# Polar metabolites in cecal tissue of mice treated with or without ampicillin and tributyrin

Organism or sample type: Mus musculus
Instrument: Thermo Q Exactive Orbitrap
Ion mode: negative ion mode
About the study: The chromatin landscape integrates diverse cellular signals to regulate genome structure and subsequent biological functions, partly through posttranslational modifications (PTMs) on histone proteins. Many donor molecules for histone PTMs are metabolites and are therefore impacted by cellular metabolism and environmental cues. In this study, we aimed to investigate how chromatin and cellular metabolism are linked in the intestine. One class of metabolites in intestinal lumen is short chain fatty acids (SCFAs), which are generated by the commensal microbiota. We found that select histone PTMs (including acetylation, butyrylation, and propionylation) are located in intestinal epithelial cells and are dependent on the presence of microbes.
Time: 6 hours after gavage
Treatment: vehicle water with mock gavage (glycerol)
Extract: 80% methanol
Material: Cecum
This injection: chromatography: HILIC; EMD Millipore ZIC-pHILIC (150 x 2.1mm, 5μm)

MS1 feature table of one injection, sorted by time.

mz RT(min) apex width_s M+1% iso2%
321.207 2.72 1.2e5 11 - -
144.992 2.72 9.9e4 9 - -
136.017 2.72 6.8e4 11 - -
81.046 2.72 6.4e4 25 - -
235.083 2.72 5.2e4 7 - -
291.125 2.72 4.3e4 9 - -
733.550 2.72 3.0e5 13 41 -
719.535 2.72 3.0e5 14 - -
583.257 2.72 1.7e5 14 - -
666.399 2.72 1.2e5 14 - -
463.155 2.72 9.2e4 7 - -
606.378 2.72 8.5e4 9 - -
701.560 2.72 7.8e4 13 - -
805.500 2.72 7.4e4 9 - -
761.582 2.72 7.2e4 13 - -
144.046 2.75 4.8e5 9 - -
315.254 2.75 4.2e5 16 19 -
313.108 2.75 3.7e5 11 19 -
91.030 2.75 2.1e5 16 - -
150.056 2.75 1.5e5 11 - -
118.041 2.75 1.4e5 36 - -
335.186 2.75 9.7e4 13 - -
96.009 2.75 9.2e4 39 - -
135.945 2.75 8.5e4 36 - -
114.936 2.75 8.1e4 14 - -
239.140 2.75 8.0e4 23 - -
302.143 2.75 7.6e4 9 - -
235.121 2.75 4.6e4 16 - -
172.063 2.75 4.4e4 13 - -
431.317 2.75 4.2e4 11 - -
761.547 2.75 3.2e5 14 38 -
461.364 2.75 1.6e5 11 - -
791.598 2.75 1.5e5 31 - -
776.600 2.75 1.3e5 21 - -
638.368 2.75 1.2e5 13 - -
500.310 2.75 9.2e4 18 - -
650.441 2.75 8.9e4 9 - -
795.503 2.75 8.2e4 9 - -
669.452 2.75 5.5e4 9 - -
187.098 2.78 2.5e5 12 - -
169.087 2.78 1.5e5 12 - -
220.062 2.78 8.9e4 7 - -
61.008 2.78 8.1e4 14 - -
118.030 2.78 5.9e4 7 - -
323.186 2.78 5.2e4 13 - -
307.264 2.78 5.2e4 7 - -
256.086 2.78 4.6e4 29 - -
624.425 2.78 3.4e5 11 - -
441.301 2.78 3.4e5 11 - -
622.409 2.78 1.4e5 5 - -
820.515 2.78 1.4e5 11 - -
735.530 2.78 1.2e5 11 - -
496.364 2.78 1.1e5 7 - -
688.547 2.78 1.1e5 14 - -
525.380 2.78 9.4e4 18 - -
630.339 2.78 6.5e4 9 - -
375.290 2.81 4.8e5 9 30 -
202.091 2.81 4.0e5 7 14 -
421.296 2.81 3.7e5 11 23 -
315.127 2.81 2.3e5 12 - -
146.025 2.81 1.3e5 9 - -
153.092 2.81 1.2e5 7 - -
383.198 2.81 1.1e5 9 - -
322.117 2.81 9.0e4 14 - -
177.092 2.81 7.8e4 7 - -
132.046 2.81 7.6e4 7 - -
197.118 2.81 7.5e4 11 - -
592.361 2.81 4.7e5 11 - -
594.378 2.81 4.5e5 9 32 -
596.394 2.81 4.1e5 9 - -
472.351 2.81 3.5e5 9 - -
628.326 2.81 3.1e5 11 - -
468.333 2.81 3.0e5 7 - -
470.349 2.81 2.9e5 7 - -
523.363 2.81 2.8e5 7 - -
606.341 2.81 2.2e5 11 - -
520.339 2.81 1.9e5 11 - -
447.348 2.81 1.9e5 9 - -
616.363 2.81 1.9e5 7 - -
535.364 2.81 1.5e5 11 - -
551.359 2.81 1.3e5 5 - -
539.359 2.81 9.8e4 9 - -
141.092 2.83 3.0e5 9 - -
173.118 2.83 2.9e5 11 - -
329.190 2.83 2.6e5 7 - -
127.113 2.83 2.6e5 7 - -
267.133 2.83 2.4e5 7 - -
255.088 2.83 2.4e5 7 - -
255.124 2.83 2.2e5 9 - -
289.128 2.83 2.0e5 7 - -
168.030 2.83 2.0e5 7 - -
199.134 2.83 1.8e5 9 - -
308.120 2.83 1.6e5 11 - -
349.238 2.83 1.5e5 11 - -
185.118 2.83 1.5e5 12 - -
287.223 2.83 1.4e5 11 - -
183.103 2.83 1.4e5 9 - -
275.149 2.83 1.3e5 7 - -
316.135 2.83 1.3e5 9 - -
248.092 2.83 1.2e5 5 - -
387.254 2.83 1.2e5 12 - -
315.109 2.83 1.1e5 7 - -
383.244 2.83 1.1e5 9 - -
114.936 2.83 9.9e4 9 - -
211.098 2.83 9.6e4 9 - -
271.155 2.83 8.2e4 7 - -
123.045 2.83 7.8e4 9 - -
270.208 2.83 7.7e4 7 - -
373.260 2.83 7.4e4 21 - -
144.103 2.83 7.0e4 9 - -
150.003 2.83 6.4e4 7 - -
274.112 2.83 6.2e4 9 - -
209.118 2.83 6.0e4 16 - -
152.072 2.83 6.0e4 9 - -
355.249 2.83 5.8e4 7 - -
403.270 2.83 5.7e4 9 - -
125.097 2.83 5.5e4 7 - -
395.244 2.83 4.5e4 12 - -
255.160 2.83 4.4e4 14 - -
255.066 2.83 4.3e4 11 - -
552.367 2.84 4.7e5 9 49 -
582.377 2.84 4.4e5 11 40 -
445.296 2.84 4.3e5 11 42 -
697.357 2.84 4.3e5 9 - -
586.314 2.84 4.2e5 9 - -
479.337 2.84 3.7e5 11 - -
608.358 2.84 3.6e5 9 52 -
554.381 2.84 3.4e5 5 - -
631.349 2.84 3.4e5 7 - -
449.254 2.84 3.2e5 9 - -
537.289 2.84 3.2e5 9 - -
497.349 2.84 3.0e5 9 - -
511.328 2.84 3.0e5 9 38 -
519.333 2.84 3.0e5 14 - -
459.312 2.84 2.9e5 9 - -
495.297 2.84 2.8e5 9 - -
623.344 2.84 2.7e5 7 - -
492.309 2.84 2.7e5 9 - -
521.348 2.84 2.6e5 11 - -
562.315 2.84 2.5e5 9 - -
461.328 2.84 2.4e5 9 - -
493.317 2.84 2.3e5 23 - -
509.312 2.84 2.1e5 12 - -
477.322 2.84 2.1e5 16 - -
535.328 2.84 2.0e5 11 - -
451.090 2.84 1.9e5 9 - -
794.499 2.84 1.9e5 13 - -
513.343 2.84 1.8e5 9 - -
692.451 2.84 1.8e5 7 - -
511.273 2.84 1.7e5 7 - -
678.399 2.84 1.6e5 12 - -
638.439 2.84 1.5e5 5 - -
475.307 2.84 1.5e5 11 - -
561.310 2.84 1.4e5 7 - -
443.317 2.84 1.3e5 11 - -
475.344 2.84 1.3e5 23 - -
459.252 2.84 1.2e5 9 - -
436.283 2.86 4.6e5 7 - -
138.020 2.86 4.6e5 7 - -
225.017 2.86 4.3e5 5 - -
154.087 2.86 4.1e5 7 - -
331.249 2.86 4.1e5 7 - -
343.213 2.86 4.0e5 7 - -
261.134 2.86 3.5e5 9 - -
297.134 2.86 3.1e5 7 - -
275.131 2.86 3.1e5 7 - -
72.990 2.86 3.1e5 9 - -
225.113 2.86 3.0e5 7 - -
189.113 2.86 2.9e5 7 - -
269.046 2.86 2.9e5 7 - -
227.129 2.86 2.9e5 9 - -
280.122 2.86 2.8e5 7 - -
91.022 2.86 2.8e5 9 - -
131.071 2.86 2.8e5 7 - -
175.098 2.86 2.8e5 7 - -
285.207 2.86 2.7e5 7 - -
325.202 2.86 2.6e5 11 17 -
162.056 2.86 2.6e5 5 - -
343.140 2.86 2.6e5 7 - -
409.236 2.86 2.4e5 11 19 24
202.108 2.86 2.4e5 9 - -
359.190 2.86 2.3e5 7 - -
214.145 2.86 2.1e5 5 - -
323.125 2.86 2.1e5 7 - -
68.996 2.86 1.9e5 7 - -
228.160 2.86 1.9e5 5 - -
172.098 2.86 1.9e5 9 - -
345.228 2.86 1.9e5 7 - -
353.233 2.86 1.8e5 9 - -
185.082 2.86 1.8e5 7 - -
243.124 2.86 1.7e5 9 - -
423.275 2.86 1.6e5 7 - -
269.176 2.86 1.6e5 7 - -
283.146 2.86 1.6e5 7 - -
369.228 2.86 1.6e5 7 - -
127.077 2.86 1.5e5 7 - -
360.239 2.86 1.5e5 7 - -
241.108 2.86 1.5e5 9 - -
216.070 2.86 1.5e5 7 - -
249.078 2.86 1.5e5 7 - -
283.155 2.86 1.4e5 7 - -
215.093 2.86 1.4e5 7 - -
211.134 2.86 1.4e5 7 - -
204.124 2.86 1.4e5 7 - -
173.082 2.86 1.4e5 7 - -
201.113 2.86 1.4e5 16 - -
187.134 2.86 1.3e5 7 - -
200.129 2.86 1.2e5 7 - -
217.108 2.86 1.2e5 7 - -
295.156 2.86 1.2e5 7 - -
283.192 2.86 1.2e5 7 - -
365.234 2.86 1.2e5 7 - -
213.113 2.86 1.1e5 16 - -
347.244 2.86 1.1e5 5 - -
199.098 2.86 1.1e5 9 - -
403.249 2.86 1.0e5 7 - -
333.207 2.86 1.0e5 12 - -
241.145 2.86 9.8e4 11 - -
206.082 2.86 9.7e4 7 - -
229.145 2.86 9.7e4 9 - -
371.244 2.86 9.7e4 9 - -
301.166 2.86 9.6e4 7 - -
312.085 2.86 9.6e4 7 - -
190.054 2.86 9.3e4 7 - -
186.114 2.86 9.2e4 12 - -
155.071 2.86 8.9e4 9 - -
201.077 2.86 8.4e4 9 - -
375.185 2.86 8.4e4 5 - -
341.197 2.86 8.3e4 9 - -
303.091 2.86 8.2e4 7 - -
315.182 2.86 8.1e4 7 - -
301.202 2.86 8.0e4 7 - -
110.025 2.86 7.8e4 14 - -
205.108 2.86 7.7e4 5 - -
363.218 2.86 7.6e4 7 - -
229.108 2.86 7.5e4 9 - -
359.207 2.86 7.4e4 7 - -
127.051 2.86 7.0e4 12 - -
299.186 2.86 6.8e4 9 - -
274.124 2.86 6.7e4 16 - -
269.139 2.86 6.6e4 11 - -
289.112 2.86 6.4e4 7 - -
331.191 2.86 6.3e4 5 - -
335.223 2.86 6.2e4 7 - -
281.176 2.86 6.2e4 9 - -
285.171 2.86 6.2e4 7 - -
379.213 2.86 6.2e4 9 - -
184.098 2.86 6.0e4 7 - -
213.077 2.86 5.8e4 7 - -
421.259 2.86 5.7e4 5 - -
103.040 2.86 5.7e4 58 - -
227.093 2.86 5.5e4 11 - -
140.072 2.86 5.4e4 7 - -
367.213 2.86 5.3e4 9 - -
245.139 2.86 5.0e4 9 - -
211.061 2.86 5.0e4 7 - -
253.108 2.86 4.9e4 9 - -
233.103 2.86 4.7e4 7 - -
181.087 2.86 4.5e4 7 - -
287.150 2.86 4.5e4 11 - -
349.202 2.86 4.4e4 22 - -
238.109 2.86 4.3e4 14 - -
664.420 2.87 4.8e5 9 26 -
489.324 2.87 4.3e5 9 - -
548.263 2.87 4.3e5 7 33 -
551.269 2.87 4.2e5 7 41 -
544.269 2.87 3.9e5 7 - -
535.274 2.87 3.6e5 9 - -
552.331 2.87 3.5e5 7 - -
471.243 2.87 3.4e5 5 - -
507.331 2.87 3.2e5 9 - -
598.374 2.87 3.1e5 7 - -
520.268 2.87 3.1e5 7 - -
581.279 2.87 3.0e5 5 - -
585.306 2.87 3.0e5 5 - -
469.280 2.87 2.7e5 5 - -
636.389 2.87 2.7e5 9 - -
857.612 2.87 2.4e5 11 - -
497.167 2.87 2.4e5 9 - -
490.328 2.87 2.4e5 9 - -
457.236 2.87 2.4e5 11 - -
553.336 2.87 2.1e5 9 - -
546.283 2.87 2.0e5 7 - -
650.368 2.87 2.0e5 9 - -
578.346 2.87 2.0e5 7 - -
468.249 2.87 2.0e5 11 - -
469.226 2.87 2.0e5 5 - -
463.343 2.87 2.0e5 16 - -
645.304 2.87 1.8e5 5 - -
547.293 2.87 1.8e5 9 - -
622.336 2.87 1.8e5 7 - -
550.315 2.87 1.8e5 5 - -
572.264 2.87 1.6e5 7 - -
647.319 2.87 1.5e5 7 - -
475.269 2.87 1.4e5 9 - -
608.320 2.87 1.4e5 9 - -
459.275 2.87 1.3e5 11 - -
579.263 2.87 8.7e4 7 - -
170.082 2.89 7.8e4 20 - -
393.195 2.89 7.3e4 7 - -
187.061 2.89 6.3e4 9 - -
425.291 2.89 6.0e4 7 - -
189.078 2.89 5.4e4 7 - -
273.077 2.89 4.8e4 7 - -
690.328 2.90 4.6e5 7 - -
438.271 2.90 4.6e5 12 - -
439.272 2.90 2.3e5 11 - -
494.362 2.90 1.7e5 7 - -
671.466 2.90 1.2e5 113 - -
652.457 2.90 1.2e5 11 - -
143.035 2.92 5.8e4 23 - -
616.471 2.93 1.4e5 13 - -
528.274 2.93 1.1e5 14 - -
128.035 2.95 2.7e5 32 - -
397.004 2.95 7.5e4 13 - -
111.009 2.95 5.9e4 43 - -
377.070 2.95 5.2e4 25 - -
117.056 2.95 5.1e4 14 - -
116.934 2.95 4.6e4 22 - -
824.546 2.96 1.3e5 109 - -
777.548 2.96 1.2e5 69 - -
469.332 2.96 5.3e4 33 - -
814.596 2.96 5.0e4 69 - -
681.297 2.96 4.2e4 107 - -
72.990 2.98 1.4e5 5 - -
135.971 2.98 9.5e4 25 - -
60.979 2.98 8.4e4 5 - -
395.007 2.98 7.6e4 16 - -
156.067 2.98 5.1e4 22 - -
146.046 2.98 4.3e4 16 - -
832.606 2.99 2.1e5 113 - -
460.000 2.99 1.0e5 20 - -
790.597 2.99 5.3e4 55 - -
130.087 3.01 1.6e5 127 - -
134.895 3.01 1.3e5 20 - -
458.003 3.02 1.0e5 18 - -
778.559 3.02 9.5e4 69 38 -
790.558 3.02 6.7e4 11 - -
744.554 3.02 6.5e4 64 - -
695.465 3.02 6.4e4 107 - -
116.929 3.04 2.9e5 64 - -
169.098 3.04 2.2e5 34 8 -
60.977 3.04 1.2e5 13 - -
96.970 3.04 5.4e4 65 - -
117.929 3.04 4.3e4 47 - -
812.582 3.05 6.7e4 69 - -
788.582 3.05 6.2e4 85 62 -
61.008 3.07 1.2e5 11 - -
84.991 3.07 7.1e4 42 - -
833.610 3.08 8.4e4 65 - -
170.021 3.10 2.2e5 44 - -
72.990 3.10 1.5e5 7 - -
256.086 3.10 1.0e5 62 - -
447.134 3.11 6.9e4 24 22 -
128.010 3.13 4.1e5 53 - -
145.052 3.13 3.0e5 18 10 -
66.010 3.13 2.7e5 7 - -
91.030 3.13 2.7e5 16 - -
97.041 3.13 2.1e5 18 - -
131.036 3.13 1.7e5 15 - -
122.036 3.13 1.5e5 11 - -
136.052 3.13 1.5e5 24 - -
159.068 3.13 1.4e5 15 - -
69.009 3.13 1.3e5 9 - -
150.067 3.13 1.2e5 24 - -
90.010 3.13 1.1e5 16 - -
60.978 3.13 9.9e4 9 - -
134.072 3.13 8.0e4 18 - -
67.030 3.13 7.2e4 11 - -
116.025 3.13 5.9e4 15 - -
104.026 3.13 5.7e4 9 - -
172.063 3.13 5.6e4 16 - -
146.072 3.13 5.6e4 15 - -
175.062 3.13 5.4e4 20 - -
122.025 3.13 5.2e4 114 - -
112.040 3.13 5.1e4 18 - -
177.078 3.13 4.8e4 24 - -
84.020 3.13 4.3e4 7 - -
768.550 3.14 5.1e4 106 - -
725.534 3.14 5.0e4 62 - -
61.008 3.16 1.4e5 5 - -
135.068 3.16 4.3e4 18 - -
775.548 3.17 5.7e4 100 - -
166.054 3.19 2.5e5 49 - -
393.065 3.22 1.3e5 22 - -
99.009 3.22 5.6e4 47 - -
183.005 3.22 4.7e4 16 - -
772.529 3.23 1.4e5 113 - -
790.533 3.23 7.8e4 64 - -
770.514 3.23 4.4e4 73 - -
61.008 3.29 1.4e5 7 - -
77.013 3.29 1.1e5 42 - -
160.040 3.29 1.0e5 62 - -
198.078 3.29 5.6e4 16 - -
91.040 3.29 4.3e4 47 - -
773.533 3.29 8.9e4 84 - -
111.009 3.32 6.6e4 24 - -
800.545 3.32 1.5e5 109 - -
697.481 3.32 8.2e4 111 - -
76.012 3.35 3.3e5 40 - -
